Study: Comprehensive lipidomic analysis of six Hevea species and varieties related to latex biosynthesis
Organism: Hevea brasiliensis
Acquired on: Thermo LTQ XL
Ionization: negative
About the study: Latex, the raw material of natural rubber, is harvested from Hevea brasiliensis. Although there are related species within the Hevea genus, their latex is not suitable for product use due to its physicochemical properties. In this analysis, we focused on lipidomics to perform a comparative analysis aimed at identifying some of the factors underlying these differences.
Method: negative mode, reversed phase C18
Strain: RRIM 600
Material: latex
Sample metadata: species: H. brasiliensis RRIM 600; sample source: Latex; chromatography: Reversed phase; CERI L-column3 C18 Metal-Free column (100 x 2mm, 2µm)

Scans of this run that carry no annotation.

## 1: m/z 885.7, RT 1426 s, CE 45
100.6 17 | 105.1 15 | 116.7 16 | 122.1 18 | 137.9 16 | 138.9 16 | 151.3 16 | 173.5 16 | 173.6 19 | 235.0 15 | 241.2 17 | 269.3 17 | 277.6 18 | 281.1 15 | 366.3 18 | 369.0 18 | 552.1 14 | 608.2 17 | 690.9 15 | 885.7 100

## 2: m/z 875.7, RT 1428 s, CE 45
100.5 69 | 114.9 51 | 122.1 52 | 127.2 53 | 137.7 61 | 149.2 56 | 155.4 51 | 157.8 57 | 164.7 58 | 200.1 60 | 258.9 67 | 302.2 51 | 343.0 51 | 370.8 57 | 388.1 62 | 442.1 68 | 498.1 61 | 570.7 55 | 603.0 60 | 609.1 61 | 843.0 58 | 875.7 100

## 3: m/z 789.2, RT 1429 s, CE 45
106.1 12 | 117.7 12 | 135.1 12 | 142.5 15 | 161.1 11 | 182.6 11 | 198.8 13 | 198.9 13 | 212.7 13 | 323.1 13 | 393.7 11 | 488.9 12 | 524.6 11 | 704.4 12 | 760.0 12 | 789.2 100

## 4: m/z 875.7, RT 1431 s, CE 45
110.8 90 | 113.5 86 | 121.1 90 | 130.4 84 | 153.1 93 | 179.0 88 | 220.3 84 | 262.3 78 | 262.9 89 | 315.7 82 | 566.1 91 | 601.9 100 | 633.7 92 | 740.9 84 | 820.5 92 | 829.4 86

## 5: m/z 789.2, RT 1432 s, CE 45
105.1 11 | 107.2 12 | 142.5 14 | 163.4 11 | 169.6 14 | 170.9 12 | 202.7 13 | 259.4 11 | 341.7 11 | 468.0 14 | 525.7 14 | 548.3 11 | 711.1 10 | 711.2 11 | 743.7 12 | 778.6 13 | 789.2 100

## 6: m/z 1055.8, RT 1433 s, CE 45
100.4 78 | 100.4 97 | 104.0 73 | 106.3 75 | 126.2 82 | 128.6 90 | 143.9 89 | 161.4 100 | 162.9 83 | 167.2 74 | 194.7 80 | 212.6 88 | 223.0 97 | 246.1 86 | 324.2 91 | 330.5 80 | 366.8 87 | 666.5 74 | 775.8 92 | 805.2 95 | 818.5 87 | 842.1 80

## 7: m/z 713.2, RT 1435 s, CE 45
103.5 20 | 109.0 21 | 128.5 23 | 136.9 19 | 167.5 21 | 243.7 19 | 620.7 21 | 634.9 19 | 669.2 40 | 683.2 21 | 683.3 20 | 688.7 24 | 713.2 100

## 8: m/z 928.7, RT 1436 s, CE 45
102.2 75 | 134.9 71 | 177.0 65 | 198.0 89 | 226.1 80 | 233.1 68 | 275.2 72 | 358.7 83 | 402.7 83 | 403.5 69 | 405.5 72 | 407.3 83 | 505.6 99 | 576.3 69 | 578.5 71 | 720.8 89 | 882.7 100

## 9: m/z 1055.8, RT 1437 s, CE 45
100.9 98 | 102.3 74 | 107.7 84 | 110.0 76 | 113.3 69 | 143.1 83 | 147.1 88 | 172.8 85 | 207.9 75 | 210.9 84 | 212.7 80 | 272.3 90 | 363.0 100 | 435.3 78 | 630.3 88 | 674.3 89

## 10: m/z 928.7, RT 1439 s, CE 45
104.6 61 | 110.2 58 | 182.5 57 | 183.7 57 | 223.3 63 | 254.4 60 | 283.3 100 | 297.3 99 | 302.8 57 | 323.3 70 | 349.9 61 | 372.8 68 | 577.2 53 | 577.3 51 | 645.2 58 | 678.9 66 | 815.8 66 | 894.7 54 | 914.6 66

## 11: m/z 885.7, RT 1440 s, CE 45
123.1 81 | 123.9 96 | 157.9 96 | 186.9 90 | 233.4 83 | 317.8 86 | 377.9 83 | 378.4 74 | 531.8 100 | 592.8 89 | 616.4 79 | 633.1 94

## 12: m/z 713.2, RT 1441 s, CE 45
111.1 38 | 123.5 36 | 125.0 35 | 147.5 32 | 174.3 29 | 178.5 30 | 195.1 29 | 212.8 28 | 224.0 29 | 239.6 32 | 263.8 29 | 326.3 32 | 428.0 29 | 546.3 31 | 646.9 29 | 669.2 60 | 685.6 38 | 713.2 100
